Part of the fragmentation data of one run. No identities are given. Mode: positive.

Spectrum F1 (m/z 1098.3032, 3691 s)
mz,intensity
339.1831,127
341.0447,161
459.3365,88
489.4175,140
491.5198,81
503.4515,79
580.1178,103
594.2171,88
595.7847,99
615.5774,118
625.6879,167
643.1284,109
644.7943,78
651.7137,78
709.8539,98
769.9618,103
811.3346,79
836.6116,97
840.7288,96
853.8119,86
863.2930,143
869.9016,182
877.3458,96
897.8031,99
915.2930,128
920.5248,94
944.7510,127
966.9697,191
994.2673,85
995.9513,94
998.8069,120
1017.7966,159
1034.8313,87
1037.9307,266
1080.1415,999
1081.1294,461

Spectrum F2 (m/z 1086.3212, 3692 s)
mz,intensity
249.1052,20
250.9980,25
267.0063,60
281.0435,292
299.0963,21
340.9960,151
355.0305,611
371.1467,149
415.0552,24
429.0475,449
430.0646,34
445.2335,107
503.2068,430
519.2634,40
577.1343,90
724.9036,38
799.2869,21
815.2922,24
1021.2122,53
1036.6901,378
1037.4004,999
1051.3571,313
1068.0007,71
1068.9698,28

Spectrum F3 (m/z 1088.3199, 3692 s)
mz,intensity
263.0326,41
266.9774,60
281.0815,63
282.0316,30
282.9751,50
324.7972,31
325.9821,41
340.9363,46
341.8607,31
343.2124,44
355.0971,174
356.1241,189
357.1038,100
358.9759,25
371.0714,26
373.3650,24
429.0908,165
430.1986,107
431.1305,95
445.1502,37
503.1509,107
504.1533,95
505.2186,122
579.1262,91
842.6768,24
917.1289,22
1020.6678,21
1036.9822,52
1038.4808,217
1039.3715,999
1042.7280,32
1052.3507,57
1053.3448,239
1055.7356,21
1070.0485,43

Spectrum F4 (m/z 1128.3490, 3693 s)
mz,intensity
266.9284,236
341.1351,203
342.0545,164
422.3442,245
430.0876,322
474.3016,146
495.2805,198
498.4026,999
499.3463,530
503.1036,206
518.3833,172
673.6985,159
729.6799,153
741.8074,293
777.5414,183
790.8539,277
815.9006,207
826.5225,166
836.7296,176
849.6027,161
861.2836,393
873.5673,274
930.8818,135
988.8188,194
1020.0693,157
1030.2185,157
1038.7717,139
1039.9298,176
1052.9817,210
1066.4548,232
1069.1649,272
1076.3427,447
1093.8114,211
1096.8937,132
1110.9753,522
1112.3286,325

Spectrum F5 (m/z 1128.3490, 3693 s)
mz,intensity
341.1359,166
354.9969,162
426.2679,273
431.0238,254
479.4760,190
498.5451,999
499.4034,584
502.1203,71
520.3107,74
640.5365,119
651.2010,137
680.8914,232
699.2612,130
719.6591,129
721.3849,73
746.6991,118
771.2039,111
784.5376,195
785.2397,65
796.6244,80
832.9124,65
861.3407,237
868.0248,204
879.8564,87
901.5525,110
912.0708,248
921.2672,122
929.9154,85
934.7570,90
982.8424,192
1037.9758,128
1052.1937,82
1066.9496,261
1081.1000,230
1092.9575,166
1109.8936,409

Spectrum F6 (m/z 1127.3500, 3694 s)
mz,intensity
300.1412,179
377.3766,222
403.4496,680
438.1987,251
469.4291,366
489.1750,219
501.4300,162
522.4495,393
545.3398,276
604.7544,171
638.1960,280
698.3450,211
702.4468,241
788.2457,163
790.2699,160
845.3873,457
860.2203,501
873.1393,240
874.4445,232
882.0613,255
900.8572,507
941.0815,153
944.0482,178
945.7211,181
951.1487,172
987.2419,304
990.9153,258
992.1556,380
1010.1429,199
1024.7279,201
1042.8098,152
1045.9662,362
1067.0652,810
1109.1469,648
1109.9224,999
1110.6420,368

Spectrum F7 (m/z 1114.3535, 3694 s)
mz,intensity
250.9686,50
266.9734,72
267.9529,89
281.1034,390
282.0782,135
295.1109,32
324.9764,57
340.9416,229
341.9324,62
355.0401,999
356.0771,506
356.8818,34
371.1586,195
372.0275,133
415.0245,33
429.0609,434
430.1344,336
444.9580,109
446.1531,95
503.1025,477
504.1216,306
504.7933,36
519.2272,42
577.1567,119
578.1821,70
742.2206,35
800.8417,45
816.1462,30
1022.3649,33
1037.4015,117
1038.3170,506
1052.3995,246
1056.9562,29
1069.8411,73
1083.5470,25
1098.1667,41

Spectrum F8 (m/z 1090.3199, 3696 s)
mz,intensity
267.1086,51
281.0714,63
282.0666,82
283.1234,75
341.0484,48
342.0446,27
343.0741,49
355.1141,191
356.1019,152
357.0629,203
358.1104,86
359.1547,37
371.1570,41
372.2237,29
373.0819,26
429.2149,88
430.1656,103
431.1205,95
432.1697,55
433.1340,34
445.2118,29
446.1671,32
447.1917,36
503.1743,58
504.1962,83
505.0991,115
506.1395,66
507.1066,46
578.5422,34
579.2515,33
580.2020,35
1025.1578,48
1039.9686,185
1041.2135,999
1055.3978,258
1073.0206,32

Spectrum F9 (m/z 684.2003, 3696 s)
mz,intensity
95.0858,25
149.0451,318
167.0557,83
207.0331,23
221.0846,336
223.0637,58
225.0432,296
239.0953,161
266.2850,29
266.9998,30
281.0518,131
285.0101,259
299.0624,170
324.9870,25
341.0185,596
342.9980,24
355.0705,530
359.0293,999
400.9849,119
415.0373,24
418.9962,68
429.0895,241
475.0037,43

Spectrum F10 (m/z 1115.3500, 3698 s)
mz,intensity
267.0063,150
267.9422,85
281.0806,354
281.9977,230
282.9496,203
326.9950,77
341.0207,239
342.0754,202
342.9731,116
355.0338,999
356.0909,740
357.0041,596
358.1036,199
370.9274,162
372.1622,140
373.1536,120
429.0778,479
430.0903,428
431.0809,427
432.1281,134
445.0616,170
446.1774,87
447.1029,106
448.1244,103
503.0859,348
504.1813,312
505.0977,505
506.0791,232
577.1840,87
578.1201,91
579.1659,102
1038.6140,93
1039.7051,204
1040.4114,819
1053.7755,170
1054.4235,564

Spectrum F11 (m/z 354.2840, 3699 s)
mz,intensity
103.0581,999
175.0709,758
266.9706,272
336.4111,53
337.2384,324
339.0576,27

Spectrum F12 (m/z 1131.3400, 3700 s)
mz,intensity
309.0127,294
355.0462,628
356.1294,234
357.2163,313
427.4310,238
429.1658,497
430.1616,840
430.9894,257
481.4308,354
500.4255,596
506.3598,292
627.6661,424
639.4563,397
750.6554,290
762.6082,235
775.8771,394
791.0182,443
802.7229,396
805.6505,243
813.8291,418
875.4462,441
948.8740,311
968.8622,714
969.8563,436
984.2729,376
990.1417,295
993.5741,315
1001.3627,369
1012.8677,364
1035.8839,381
1053.6820,505
1067.8818,331
1071.8474,606
1095.1293,230
1113.2261,999
1114.0723,385

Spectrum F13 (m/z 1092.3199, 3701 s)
mz,intensity
342.3733,135
356.0259,209
357.1039,295
358.1120,207
359.1685,212
373.1465,132
431.1054,180
432.1410,126
433.1113,192
505.2101,110
579.1985,118
930.8579,167
1042.5968,446
1043.3317,999
1057.2350,282
1073.9089,156

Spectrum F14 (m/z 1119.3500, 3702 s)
mz,intensity
264.3012,447
269.1974,109
280.9213,59
282.0886,69
283.1203,151
343.0484,83
355.0677,214
355.9520,159
357.1344,185
358.1673,143
359.0158,65
368.3869,116
371.2303,66
374.0491,65
430.1382,97
431.0735,87
432.0092,70
433.1627,73
505.1329,173
507.3304,91
614.6281,692
615.6760,254
616.6677,99
617.7361,96
632.7511,999
633.6555,493
634.6937,81
794.7072,264
920.8387,58
956.8331,368
957.8268,372
1026.2397,56
1041.2529,77
1042.2725,296
1056.2949,104
1102.0251,96

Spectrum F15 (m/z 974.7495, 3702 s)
mz,intensity
577.6729,20
632.6884,271
650.7809,46
651.5190,26
692.5306,22
810.6885,50
812.8241,40
813.6405,26
838.9363,20
842.1615,22
844.8794,35
875.7107,28
894.1780,80
896.6036,32
911.9252,68
914.9041,28
929.8951,40
939.2283,32
956.8831,999
957.8945,48

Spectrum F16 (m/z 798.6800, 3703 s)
mz,intensity
184.0448,299
615.6268,65
618.6847,180
636.6957,59
657.6676,586
738.7469,23
739.5977,313
740.6194,24
755.5756,59
780.7667,999

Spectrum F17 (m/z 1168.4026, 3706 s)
mz,intensity
281.1744,229
353.0814,229
371.3492,195
385.3446,481
417.1012,185
521.3697,284
560.4029,295
694.7564,211
703.7834,444
746.7262,199
765.7023,409
807.1064,264
812.8160,269
823.5072,235
825.9392,414
834.7477,444
855.1926,400
861.5499,214
913.8625,368
928.0022,294
986.8280,315
1027.2744,190
1046.0575,482
1047.0027,608
1066.3491,296
1069.9536,373
1070.8251,402
1091.3441,186
1109.1268,536
1119.9785,480
1125.2609,327
1127.9719,235
1134.2251,206
1151.0465,899
1152.2141,999
1153.1538,252

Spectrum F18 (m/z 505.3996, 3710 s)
mz,intensity
139.0834,38
149.1742,32
153.1414,32
165.1134,33
167.2035,36
184.1641,44
221.1035,79
222.0678,38
255.0297,34
261.2806,35
271.2496,33
281.0487,393
282.0950,246
283.1091,851
284.1589,38
299.1158,32
341.0988,78
343.1356,73
365.3644,36
375.4226,38
377.3188,41
416.1501,71
417.1113,439
442.3609,98
444.5354,49
445.4585,105
447.2401,103
448.5154,33
459.7156,82
460.4329,338
469.5399,103
483.0924,32
487.4966,999
488.3743,118
489.1249,107
497.0148,75

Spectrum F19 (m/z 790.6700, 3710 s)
mz,intensity
124.9999,28
184.0734,999
185.0771,251
186.0777,124

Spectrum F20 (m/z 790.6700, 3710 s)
mz,intensity
184.0394,999
185.0193,312
186.0097,177
187.0866,21
605.5869,805
606.3777,27
649.5936,102
747.7136,44
772.6998,181
773.5702,21
790.6720,33

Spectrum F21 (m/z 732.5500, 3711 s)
mz,intensity
184.0457,999
184.8576,36
340.3475,30
341.3675,24
364.2946,48
365.3102,81
366.3283,48
368.4283,26
369.4002,20
392.3402,76
393.3342,113
394.3564,79
591.6443,705
676.3250,31
714.6860,80
715.7228,27

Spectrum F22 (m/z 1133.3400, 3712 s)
mz,intensity
252.2407,41
264.2896,302
265.1696,34
278.1851,97
292.3099,99
293.1857,52
528.5981,51
587.4830,40
605.6120,197
606.5092,99
616.7298,66
628.7021,722
629.7046,216
630.7328,105
646.8558,999
647.8412,448
657.4733,83
682.7932,46
701.7909,44
783.7122,74
808.7284,167
809.7343,70
827.0383,57
879.8901,38
957.3838,64
968.8992,41
970.9844,460
971.9528,405
1051.9703,38
1073.8107,37
1074.7875,33
1087.9424,53
1097.9191,39
1114.9196,118
1115.7603,35
1116.4681,50

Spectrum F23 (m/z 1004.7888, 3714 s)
mz,intensity
290.1625,136
402.2062,237
430.2819,151
437.3193,615
471.5688,304
551.5873,213
573.6287,241
589.7729,156
608.5569,200
625.6224,483
647.4661,166
664.5588,185
679.9779,165
693.5450,135
695.5975,189
697.5510,225
723.5476,687
749.5935,153
785.8380,142
796.9941,139
798.7555,235
805.2035,185
810.6775,342
813.7915,160
836.6218,243
857.0704,186
858.6885,152
920.5610,135
923.9198,326
928.3916,226
941.8330,239
944.5590,320
945.8342,222
946.9960,189
986.8333,999
987.6974,350

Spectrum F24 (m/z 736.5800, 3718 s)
mz,intensity
183.9890,999
185.0067,291
185.9974,123
612.6289,152
691.5806,22
718.6053,23

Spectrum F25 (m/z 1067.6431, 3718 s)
mz,intensity
731.2692,23
787.3307,171
843.3943,908
899.4568,999
955.5192,934
1011.5815,160

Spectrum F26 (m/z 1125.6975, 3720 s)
mz,intensity
299.2623,50
456.3538,54
487.3016,35
502.3697,44
515.3926,84
542.3584,34
563.3148,48
639.8014,40
647.5784,56
650.8353,69
666.8090,67
678.5938,38
681.7213,64
703.4102,49
749.2367,57
768.6604,62
773.9530,54
800.7767,40
835.8239,39
860.0480,58
862.8225,58
867.8479,34
872.0631,36
897.9674,54
904.8368,69
926.1830,70
1011.5905,55
1020.2454,58
1037.9889,59
1053.1106,38
1065.1205,89
1067.7017,999
1068.7244,54
1080.8455,121
1107.4558,574
1108.3528,230

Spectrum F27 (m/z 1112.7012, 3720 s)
mz,intensity
119.8652,48
119.8675,48
323.1775,59
433.1672,52
448.8475,57
521.6483,63
524.8846,68
787.3273,87
794.8330,69
843.3969,574
888.8071,63
899.4562,682
955.5199,999
1011.5821,404
1052.2268,62

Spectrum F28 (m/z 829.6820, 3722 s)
mz,intensity
184.0079,999
414.2465,40
465.3688,133
514.1606,40
514.9299,21
604.7189,27
605.5981,40
630.7302,39
631.6891,31
644.6403,37
646.6891,33
686.7958,30
687.6471,41
688.7030,130
689.7212,24
705.6553,41
706.7498,32
769.6520,84
770.6851,326
771.6384,41
785.6487,76
786.7241,135
787.6791,288
788.8438,33
799.5828,50
800.4443,25
810.9972,85
811.7844,464
812.7174,55
813.7025,47
814.8671,23
820.3137,175
821.2496,45

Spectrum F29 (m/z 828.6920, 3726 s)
mz,intensity
183.9504,316
504.4745,26
526.7698,34
604.8623,66
605.5635,85
630.7521,54
631.6399,42
643.6117,125
645.6742,57
648.7377,71
666.8513,23
685.6412,73
686.7186,156
687.6727,999
688.7798,34
705.5571,63
711.6802,24
741.6093,27
768.6213,102
769.5447,444
770.5786,77
784.6112,37
785.5940,410
786.5966,109
787.7034,74
788.6334,23
793.0515,35
798.0323,54
798.9116,82
799.8124,26
809.9399,96
810.7610,493
811.6284,60
813.6479,37
818.8868,26
819.9375,156

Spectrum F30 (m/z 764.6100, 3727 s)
mz,intensity
125.0001,28
184.0733,999
185.0770,226
186.0776,101
294.3150,56

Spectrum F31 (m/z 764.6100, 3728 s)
mz,intensity
184.0153,999
184.9672,284
185.9746,104
294.3224,24
623.5044,126
640.6666,35
665.5157,24
746.5820,27

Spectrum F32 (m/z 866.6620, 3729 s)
mz,intensity
183.9821,999
184.8404,25
524.5034,38
681.6407,281
779.6978,21
784.7216,99
807.4899,83
808.6119,37
848.7804,61

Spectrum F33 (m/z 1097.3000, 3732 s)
mz,intensity
428.1410,105
471.5038,96
474.3963,89
491.3398,71
535.2576,93
536.4561,161
590.4261,98
607.3378,103
608.5526,246
649.4443,117
677.6256,73
692.7142,80
700.2596,77
715.8275,89
757.7739,152
758.8882,83
784.7262,145
810.8838,77
815.5416,89
816.8066,84
831.7034,155
858.8977,83
877.6201,75
934.8273,150
939.0519,133
945.0054,91
961.1661,96
1012.6920,135
1037.2611,276
1038.3258,84
1040.7412,999
1042.0427,200
1054.8502,104
1079.4080,579
1080.2926,186
1081.1621,202

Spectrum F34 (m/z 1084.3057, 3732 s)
mz,intensity
251.0054,160
267.0145,303
268.0640,350
326.4057,204
341.0966,474
342.4011,564
355.1673,911
356.2706,333
371.1625,666
372.1497,935
429.1666,543
430.1286,253
433.3819,186
445.2447,492
446.1766,724
447.1298,258
459.3883,318
461.4073,560
533.3765,186
599.6140,370
700.4260,151
701.4807,243
718.2643,254
818.4769,179
823.7510,201
855.5599,217
870.0591,173
874.1696,280
1022.0686,157
1023.3141,256
1039.1630,254
1041.3604,293
1048.6753,312
1052.7939,259
1066.9009,705
1067.8661,999

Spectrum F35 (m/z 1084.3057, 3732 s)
mz,intensity
251.0476,73
267.1553,197
281.1492,121
285.0579,92
297.1296,100
325.2434,82
341.0765,388
355.0809,940
355.7361,70
371.1515,999
429.0375,481
445.0964,543
461.4525,113
503.1640,199
519.1744,216
594.9843,84
599.6609,224
600.5457,257
627.6600,219
628.7512,160
722.6888,62
757.3031,60
788.7698,69
800.7476,100
809.7648,67
839.9578,58
879.3715,58
915.6340,81
995.6996,64
1010.3136,119
1012.0033,93
1020.9344,62
1024.2756,78
1028.7828,80
1066.0161,353
1066.9479,260

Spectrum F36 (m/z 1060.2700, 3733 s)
mz,intensity
251.0890,165
252.1143,200
267.1313,228
268.1028,166
269.0455,231
281.1662,312
282.0161,289
283.0628,143
341.1122,526
342.1849,574
343.0615,592
344.2262,138
355.0502,655
356.1213,534
357.2122,909
358.1714,273
359.1540,239
371.1873,605
372.1501,406
373.1743,825
375.1827,172
429.2604,253
430.2104,228
431.2584,738
433.2047,891
445.0861,272
446.2165,505
447.2273,753
448.1415,287
461.2874,999
521.2833,301
523.2694,150
577.7573,191
578.8103,390
1041.9519,491
1042.8442,277

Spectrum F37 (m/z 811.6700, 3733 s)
mz,intensity
184.0332,134
627.6619,45
628.6492,28
630.7122,158
631.7001,206
632.7101,21
648.6924,75
649.6910,80
750.9358,124
751.6926,999
752.5964,491
793.7252,27

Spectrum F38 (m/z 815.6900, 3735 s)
mz,intensity
184.0342,999
184.9811,237
185.9812,67
796.7646,102
797.7777,181

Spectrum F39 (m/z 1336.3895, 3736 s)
mz,intensity
516.4861,269
827.0635,437
836.4801,368
888.3723,999
1029.0649,356
1131.9640,184
1154.1733,163
1229.2435,200
1318.9429,860

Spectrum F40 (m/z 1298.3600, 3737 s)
mz,intensity
267.1931,122
282.1559,162
296.1613,163
324.9756,202
342.9270,205
355.1252,485
356.1772,90
358.1102,187
359.1623,113
429.1823,135
429.9686,72
431.1878,397
432.2072,97
503.1361,81
504.2716,339
505.2204,441
1028.0984,135
1153.0234,123
1259.5284,120
1262.7883,998
1263.5465,999
1280.1490,132

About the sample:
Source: Mus musculus
Mass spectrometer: LTQ Orbitrap Velos
Preparation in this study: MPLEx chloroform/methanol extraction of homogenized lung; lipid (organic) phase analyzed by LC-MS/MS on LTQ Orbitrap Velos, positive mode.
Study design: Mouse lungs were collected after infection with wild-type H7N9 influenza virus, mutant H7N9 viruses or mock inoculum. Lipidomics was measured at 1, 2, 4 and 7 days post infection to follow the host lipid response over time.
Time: 4 days
Method: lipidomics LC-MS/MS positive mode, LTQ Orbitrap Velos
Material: lung
Dataset: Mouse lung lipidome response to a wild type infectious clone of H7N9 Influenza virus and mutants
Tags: omics, lipidomics, H7N9
